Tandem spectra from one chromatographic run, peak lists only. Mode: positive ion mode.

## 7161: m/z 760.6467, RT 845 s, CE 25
81.071 | 3; 86.097 | 3; 95.087 | 3; 109.102 | 9
123.118 | 3; 153.128 | 2; 163.149 | 2; 184.074 | 100
185.078 | 3; 203.180 | 4; 221.191 | 3; 239.096 | 2
285.243 | 10; 295.226 | 3; 299.063 | 5; 300.063 | 2
301.061 | 2; 359.028 | 2; 361.028 | 2; 463.381 | 8
505.426 | 10; 599.508 | 3

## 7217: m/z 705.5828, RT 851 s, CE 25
88.011 | 2; 470.245 | 2; 482.143 | 3; 647.624 | 2
705.583 | 100

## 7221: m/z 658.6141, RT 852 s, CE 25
658.355 | 1; 658.404 | 1; 658.613 | 100; 658.879 | 1

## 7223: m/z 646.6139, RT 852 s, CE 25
264.269 | 1; 646.613 | 100

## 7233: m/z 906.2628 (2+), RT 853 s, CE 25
81.071 | 11; 91.058 | 10; 95.087 | 10; 167.056 | 18
221.086 | 10; 225.045 | 17; 239.096 | 46; 293.212 | 27
294.214 | 14; 299.063 | 44; 355.071 | 100; 359.029 | 66
415.038 | 13; 429.090 | 90; 574.494 | 13; 575.503 | 11
576.506 | 21; 578.524 | 14; 606.477 | 17; 632.498 | 20
820.631 | 24; 854.729 | 11

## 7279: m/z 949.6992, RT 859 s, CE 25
181.047 | 51; 240.062 | 19; 253.068 | 28; 265.142 | 29
337.163 | 20; 377.271 | 32; 449.291 | 31; 461.363 | 87
489.357 | 27; 505.355 | 41; 533.381 | 18; 547.361 | 63
561.378 | 20; 589.435 | 17; 603.460 | 30; 617.440 | 19
631.456 | 100; 633.459 | 23; 649.466 | 21; 661.467 | 54
677.462 | 53; 949.707 | 29

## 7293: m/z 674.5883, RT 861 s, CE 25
77.856 | 4; 78.660 | 4; 88.113 | 14; 98.258 | 5
110.921 | 4; 126.200 | 4; 130.372 | 4; 137.557 | 4
168.668 | 4; 301.545 | 28; 674.582 | 100

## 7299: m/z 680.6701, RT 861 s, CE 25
211.206 | 1; 250.254 | 10; 252.270 | 8; 264.269 | 100
282.280 | 13; 354.374 | 2; 495.263 | 3; 551.333 | 4
588.607 | 3; 600.610 | 10; 607.389 | 3; 618.621 | 48
663.454 | 3

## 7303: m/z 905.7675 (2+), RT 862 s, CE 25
81.071 | 33; 83.086 | 22; 95.086 | 29; 109.102 | 30
261.222 | 36; 277.217 | 28; 293.213 | 100; 294.214 | 41
574.494 | 20; 575.506 | 60; 576.510 | 79; 577.518 | 31
578.528 | 57; 597.488 | 20; 598.492 | 31; 605.478 | 27
606.478 | 58; 614.488 | 20; 631.490 | 30; 632.497 | 67
837.681 | 29; 854.731 | 35

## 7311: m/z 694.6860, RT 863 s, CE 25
212.924 | 52; 264.269 | 100; 310.309 | 67; 421.335 | 66
676.657 | 66

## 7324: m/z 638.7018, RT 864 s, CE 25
102.129 | 15; 103.132 | 2; 238.253 | 2; 250.254 | 16
251.257 | 16; 252.266 | 10; 253.273 | 9; 254.277 | 3
264.269 | 72; 265.273 | 100; 266.276 | 36; 268.264 | 2
269.268 | 3; 282.280 | 10; 283.283 | 15; 284.286 | 6
339.291 | 4; 355.377 | 3; 590.614 | 3; 602.617 | 11
603.539 | 3; 620.628 | 31

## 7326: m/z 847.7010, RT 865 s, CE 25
86.097 | 5; 125.000 | 2; 184.074 | 100; 185.078 | 10
225.044 | 2; 239.095 | 3; 847.700 | 9

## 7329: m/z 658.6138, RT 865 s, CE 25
164.646 | 1; 658.613 | 100

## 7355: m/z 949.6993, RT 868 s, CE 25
181.048 | 56; 240.062 | 22; 253.069 | 35; 265.142 | 45
309.133 | 21; 337.165 | 22; 349.235 | 21; 377.273 | 34
433.331 | 19; 449.293 | 30; 461.364 | 90; 489.356 | 37
505.356 | 38; 547.361 | 56; 561.380 | 20; 589.443 | 20
603.446 | 45; 631.456 | 100; 633.442 | 23; 649.457 | 23
661.469 | 44; 677.462 | 46

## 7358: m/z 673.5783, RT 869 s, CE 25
110.930 | 1; 144.885 | 1; 260.711 | 1; 335.255 | 1
605.552 | 1; 673.575 | 100

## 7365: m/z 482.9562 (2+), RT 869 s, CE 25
89.061 | 7; 91.749 | 4; 93.091 | 1; 94.139 | 1
133.087 | 9; 140.144 | 35; 177.112 | 4; 189.112 | 2
269.573 | 1; 278.895 | 3; 283.176 | 12; 285.162 | 1
288.924 | 4; 301.522 | 2; 301.556 | 3; 413.388 | 3
426.395 | 4; 482.955 | 45; 783.717 | 2; 825.767 | 100

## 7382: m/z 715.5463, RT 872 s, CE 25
90.978 | 6; 161.885 | 1; 363.288 | 2; 647.561 | 100

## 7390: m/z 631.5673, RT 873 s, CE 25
157.886 | 1; 264.271 | 3; 265.273 | 2; 537.709 | 1
631.566 | 100

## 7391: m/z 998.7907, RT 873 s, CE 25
81.071 | 33; 83.086 | 35; 95.086 | 38; 102.128 | 100
109.101 | 55; 110.926 | 43; 168.036 | 32; 173.118 | 28
196.899 | 31; 355.287 | 33; 493.388 | 40; 502.202 | 31

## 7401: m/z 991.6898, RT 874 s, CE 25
102.129 | 63; 184.075 | 68; 193.002 | 44; 197.022 | 100
228.934 | 52; 256.036 | 59; 477.334 | 98; 521.630 | 50
633.396 | 45; 677.430 | 56; 682.640 | 54; 865.721 | 83

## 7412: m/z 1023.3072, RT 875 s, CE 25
96.996 | 20; 102.129 | 58; 236.613 | 20; 301.538 | 100
342.971 | 25

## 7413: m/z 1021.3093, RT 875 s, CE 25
88.061 | 45; 102.129 | 100; 103.878 | 47; 110.917 | 48
179.125 | 43; 230.027 | 58; 306.037 | 45; 508.238 | 45
988.186 | 53

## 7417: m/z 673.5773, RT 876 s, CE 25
339.291 | 1; 361.272 | 1; 369.337 | 1; 673.577 | 100

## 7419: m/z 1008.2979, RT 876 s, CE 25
88.113 | 100; 95.051 | 60; 144.866 | 62; 198.780 | 58
278.182 | 69; 429.094 | 91; 476.782 | 64; 645.099 | 68

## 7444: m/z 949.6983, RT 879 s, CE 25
181.048 | 60; 240.061 | 22; 253.069 | 42; 265.143 | 41
337.163 | 26; 377.270 | 32; 393.226 | 22; 433.331 | 28
449.295 | 32; 461.365 | 74; 489.359 | 36; 505.353 | 48
519.359 | 21; 547.362 | 56; 561.374 | 29; 603.451 | 48
617.442 | 25; 631.457 | 100; 633.448 | 27; 649.447 | 23
661.467 | 38; 677.463 | 34

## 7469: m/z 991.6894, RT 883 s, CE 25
102.129 | 73; 197.022 | 57; 241.730 | 19; 256.036 | 24
269.042 | 26; 282.279 | 100; 318.318 | 32; 367.226 | 57
477.336 | 32; 605.533 | 23; 625.383 | 24; 633.408 | 37
735.499 | 43

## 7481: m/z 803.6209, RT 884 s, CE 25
81.085 | 1; 184.073 | 3; 185.075 | 1; 351.231 | 4
404.940 | 1; 418.968 | 1; 453.393 | 5; 475.380 | 3
525.395 | 3; 547.382 | 6; 547.461 | 2; 597.489 | 1
645.484 | 3; 647.453 | 1; 803.620 | 100

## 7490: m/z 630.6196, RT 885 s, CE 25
114.151 | 1; 262.256 | 1; 264.270 | 12; 265.150 | 1
282.280 | 2; 339.229 | 1; 497.356 | 1; 612.608 | 2
630.619 | 100

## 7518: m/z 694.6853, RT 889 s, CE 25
252.269 | 9; 264.269 | 100; 282.280 | 14; 337.275 | 4
368.391 | 2; 397.369 | 5; 602.625 | 3; 614.624 | 10
632.637 | 42; 632.757 | 1; 659.600 | 3

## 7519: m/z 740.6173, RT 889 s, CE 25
88.113 | 3; 168.149 | 1; 264.270 | 1; 502.373 | 1
599.500 | 1; 672.629 | 100

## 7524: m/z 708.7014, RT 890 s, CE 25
145.100 | 9; 227.738 | 9; 264.270 | 15; 340.338 | 10
369.353 | 21; 451.540 | 10; 495.267 | 70; 551.330 | 100
607.393 | 100; 663.453 | 73

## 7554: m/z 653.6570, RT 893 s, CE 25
168.022 | 2; 229.994 | 3; 252.269 | 6; 253.273 | 8
254.276 | 5; 264.269 | 53; 265.273 | 100; 266.276 | 54
267.279 | 13; 282.279 | 4; 283.283 | 12; 284.286 | 8
350.272 | 3; 507.205 | 3; 605.631 | 4; 617.639 | 8
635.648 | 26

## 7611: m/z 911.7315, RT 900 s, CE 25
95.087 | 3; 317.211 | 4; 335.220 | 10; 461.365 | 4
487.379 | 4; 567.410 | 3; 577.519 | 5; 599.508 | 10
629.475 | 7; 637.484 | 5; 655.496 | 9; 658.518 | 4
671.530 | 5; 727.588 | 3; 741.603 | 4; 771.612 | 11
781.616 | 6; 782.640 | 8; 783.614 | 80; 823.645 | 55
893.723 | 31; 911.730 | 100

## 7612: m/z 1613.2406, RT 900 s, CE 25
79.508 | 1; 88.905 | 1; 90.843 | 3; 98.262 | 1
116.586 | 1; 144.887 | 1; 204.395 | 2; 297.029 | 1
301.545 | 4; 340.652 | 1; 432.455 | 1; 503.632 | 1
817.614 | 100; 818.455 | 2; 818.617 | 24; 863.859 | 1

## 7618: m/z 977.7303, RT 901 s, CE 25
181.048 | 51; 240.061 | 20; 253.069 | 34; 265.142 | 34
337.163 | 20; 377.273 | 29; 449.295 | 23; 461.362 | 89
489.357 | 36; 505.353 | 38; 533.386 | 19; 547.361 | 49
561.376 | 20; 589.446 | 18; 603.463 | 29; 617.441 | 19
631.457 | 100; 633.463 | 19; 649.469 | 17; 661.469 | 49
677.463 | 54; 773.592 | 26

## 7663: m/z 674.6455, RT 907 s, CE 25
88.113 | 1; 674.645 | 100

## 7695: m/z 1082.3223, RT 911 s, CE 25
92.959 | 86; 139.949 | 100; 168.010 | 97; 239.094 | 100
426.901 | 98

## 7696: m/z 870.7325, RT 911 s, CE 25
81.071 | 1; 95.086 | 1; 351.231 | 1; 502.501 | 1
520.514 | 1; 541.423 | 1; 542.494 | 22; 590.423 | 1
670.496 | 1; 870.733 | 100

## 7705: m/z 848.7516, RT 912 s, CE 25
256.264 | 1; 264.269 | 100; 280.265 | 5; 502.500 | 23
520.508 | 1; 830.740 | 7

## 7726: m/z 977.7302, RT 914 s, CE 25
181.048 | 52; 240.061 | 27; 253.069 | 35; 265.142 | 33
337.163 | 22; 377.272 | 37; 449.292 | 34; 461.362 | 95
489.352 | 33; 505.354 | 42; 533.386 | 28; 547.362 | 59
561.379 | 27; 589.441 | 21; 603.462 | 39; 617.443 | 25
631.458 | 100; 633.465 | 19; 659.487 | 26; 661.468 | 53
677.463 | 52; 773.596 | 26

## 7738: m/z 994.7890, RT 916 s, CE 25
81.071 | 41; 83.086 | 40; 93.071 | 43; 95.087 | 62
102.129 | 94; 119.087 | 33; 121.101 | 33; 122.082 | 100
127.028 | 33; 133.103 | 30; 184.074 | 35; 197.021 | 38
325.115 | 37; 353.133 | 39; 367.225 | 47; 393.245 | 31
577.521 | 41; 648.515 | 50; 649.512 | 49

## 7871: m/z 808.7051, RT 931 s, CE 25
81.071 | 4; 83.086 | 2; 85.102 | 1; 88.113 | 1
95.086 | 5; 97.102 | 2; 109.102 | 2; 121.102 | 1
123.117 | 1; 135.117 | 1; 137.133 | 2; 155.143 | 1
184.074 | 13; 185.078 | 1; 239.238 | 2; 265.253 | 3
535.439 | 1; 549.491 | 3; 577.521 | 100

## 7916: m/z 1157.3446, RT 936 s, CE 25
184.075 | 100; 506.339 | 58; 1126.898 | 48

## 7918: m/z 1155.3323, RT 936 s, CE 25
77.920 | 73; 144.881 | 69; 157.804 | 84; 184.075 | 89
320.197 | 75; 322.985 | 100; 373.360 | 78; 378.427 | 75
519.043 | 91; 641.040 | 91

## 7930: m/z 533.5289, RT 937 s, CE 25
133.376 | 1; 533.528 | 100

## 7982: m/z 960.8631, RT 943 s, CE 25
81.071 | 1; 88.113 | 100

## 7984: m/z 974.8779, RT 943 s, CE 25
81.071 | 2; 85.102 | 2; 88.113 | 1; 91.055 | 2
93.071 | 1; 95.087 | 2; 102.129 | 100; 109.102 | 1
122.082 | 1; 337.276 | 1; 351.231 | 2; 623.507 | 1
624.509 | 2; 645.491 | 5; 646.492 | 8; 647.508 | 1
648.507 | 2; 669.488 | 5; 670.490 | 10; 672.508 | 2
693.488 | 2; 694.493 | 5

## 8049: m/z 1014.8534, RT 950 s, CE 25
88.077 | 2; 88.113 | 100

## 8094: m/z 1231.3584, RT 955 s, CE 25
87.097 | 59; 93.877 | 63; 110.924 | 70; 229.225 | 67
278.791 | 72; 299.065 | 80; 355.073 | 100; 381.373 | 72

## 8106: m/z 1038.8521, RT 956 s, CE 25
88.077 | 2; 88.113 | 100

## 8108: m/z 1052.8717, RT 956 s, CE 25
85.102 | 4; 102.129 | 100; 624.517 | 1

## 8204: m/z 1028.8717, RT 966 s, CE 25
85.102 | 3; 102.129 | 100

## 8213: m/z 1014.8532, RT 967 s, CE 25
88.113 | 100

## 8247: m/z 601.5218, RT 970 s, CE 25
79.055 | 4; 81.071 | 20; 83.086 | 9; 93.071 | 5
95.086 | 21; 97.102 | 7; 107.086 | 5; 109.102 | 11
111.118 | 3; 119.086 | 2; 121.102 | 8; 123.118 | 7
133.102 | 3; 135.118 | 7; 137.133 | 3; 149.133 | 5
161.133 | 2; 163.149 | 3; 175.149 | 2; 263.238 | 5
265.254 | 7; 601.520 | 100

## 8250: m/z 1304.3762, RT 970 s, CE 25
110.923 | 26; 112.843 | 24; 137.171 | 23; 226.796 | 100
299.063 | 36; 335.061 | 24; 359.026 | 30; 1077.725 | 28

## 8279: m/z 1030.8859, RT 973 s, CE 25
85.102 | 1; 102.129 | 100

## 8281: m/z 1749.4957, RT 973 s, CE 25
81.071 | 26; 83.086 | 13; 95.087 | 25; 97.102 | 10
109.102 | 15; 121.102 | 16; 123.117 | 11; 135.117 | 11
261.223 | 13; 301.556 | 11; 313.275 | 10; 549.490 | 40
550.492 | 20; 571.475 | 14; 573.489 | 31; 575.506 | 100
576.508 | 48; 597.492 | 39; 599.505 | 40; 601.521 | 22
623.507 | 17; 647.503 | 12

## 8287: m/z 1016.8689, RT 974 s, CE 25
88.113 | 100

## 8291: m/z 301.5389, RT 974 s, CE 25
78.657 | 100; 80.682 | 87; 85.279 | 98; 111.518 | 85
125.996 | 99; 246.405 | 93; 294.849 | 91

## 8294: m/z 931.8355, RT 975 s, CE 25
81.071 | 5; 91.055 | 2; 93.070 | 2; 95.086 | 5
102.129 | 4; 109.102 | 3; 121.102 | 3; 135.117 | 2
262.254 | 100; 263.257 | 33; 264.269 | 12; 265.274 | 4
311.238 | 4; 312.241 | 4; 364.359 | 3; 365.363 | 2
584.578 | 14; 585.581 | 23; 602.521 | 4; 603.519 | 3
773.625 | 3; 913.823 | 7

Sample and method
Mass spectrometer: Thermo Q Exactive Plus Orbitrap
Sample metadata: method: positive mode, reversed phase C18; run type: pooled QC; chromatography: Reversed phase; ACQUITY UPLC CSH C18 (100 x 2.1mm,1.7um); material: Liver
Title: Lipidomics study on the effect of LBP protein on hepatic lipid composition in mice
